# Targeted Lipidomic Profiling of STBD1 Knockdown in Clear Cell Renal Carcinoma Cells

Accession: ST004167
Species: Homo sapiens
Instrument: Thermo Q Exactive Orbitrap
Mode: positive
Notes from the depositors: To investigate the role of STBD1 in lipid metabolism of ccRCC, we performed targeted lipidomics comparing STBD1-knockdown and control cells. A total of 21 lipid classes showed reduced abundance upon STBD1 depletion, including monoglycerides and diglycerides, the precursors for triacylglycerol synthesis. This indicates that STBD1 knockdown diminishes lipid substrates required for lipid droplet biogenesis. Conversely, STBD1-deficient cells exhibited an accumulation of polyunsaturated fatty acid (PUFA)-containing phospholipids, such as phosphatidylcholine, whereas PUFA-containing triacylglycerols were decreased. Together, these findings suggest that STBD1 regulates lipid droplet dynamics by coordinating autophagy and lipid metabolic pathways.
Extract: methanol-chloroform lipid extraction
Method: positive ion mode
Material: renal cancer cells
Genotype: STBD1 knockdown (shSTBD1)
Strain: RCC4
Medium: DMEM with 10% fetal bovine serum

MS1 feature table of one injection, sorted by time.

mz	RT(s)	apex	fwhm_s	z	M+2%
430.9142	795	6.7e4	143	-	-
834.7193	795	4.0e4	11	1	-
701.4104	795	3.0e4	14	-	-
492.8849	795	2.7e4	103	-	-
412.8536	795	2.3e4	18	-	-
523.4730	795	2.2e4	25	-	-
641.6713	796	7.4e4	8	1	-
659.5588	796	4.1e4	10	-	-
488.8728	796	3.4e4	159	-	-
922.7256	796	3.0e4	19	-	-
790.5602	796	2.6e4	33	-	-
850.6287	798	2.7e4	13	-	-
443.3350	798	2.2e4	38	-	-
593.6713	799	5.2e4	6	-	-
695.6832	799	3.3e4	8	-	-
862.7117	801	2.2e5	8	1	-
840.7326	801	1.1e5	6	1	-
688.6013	801	1.0e5	6	-	-
1164.8363	801	3.9e4	6	-	-
848.6953	803	1.3e5	8	1	-
826.7141	803	4.3e4	7	-	-
884.7121	803	3.7e4	18	1	-
409.9317	803	3.0e4	35	-	-
829.7185	803	2.1e4	18	1	-
852.6701	804	1.8e5	7	1	18
904.6837	804	9.7e4	8	1	17
662.5858	804	3.8e4	7	-	-
858.6956	804	2.1e4	21	1	-
894.6552	806	8.7e4	8	1	41
473.2655	806	4.1e4	33	-	-
828.6855	806	2.7e4	25	-	-
932.7542	808	5.1e4	7	-	-
676.6613	808	3.8e4	8	-	-
716.6545	808	2.8e4	7	-	-
698.6433	808	2.1e4	7	-	-
684.6279	809	3.7e5	7	1	-
691.7451	809	2.4e5	7	1	-
536.5777	809	2.3e5	7	1	-
662.6459	809	1.3e5	7	1	-
644.6352	809	1.2e5	7	1	-
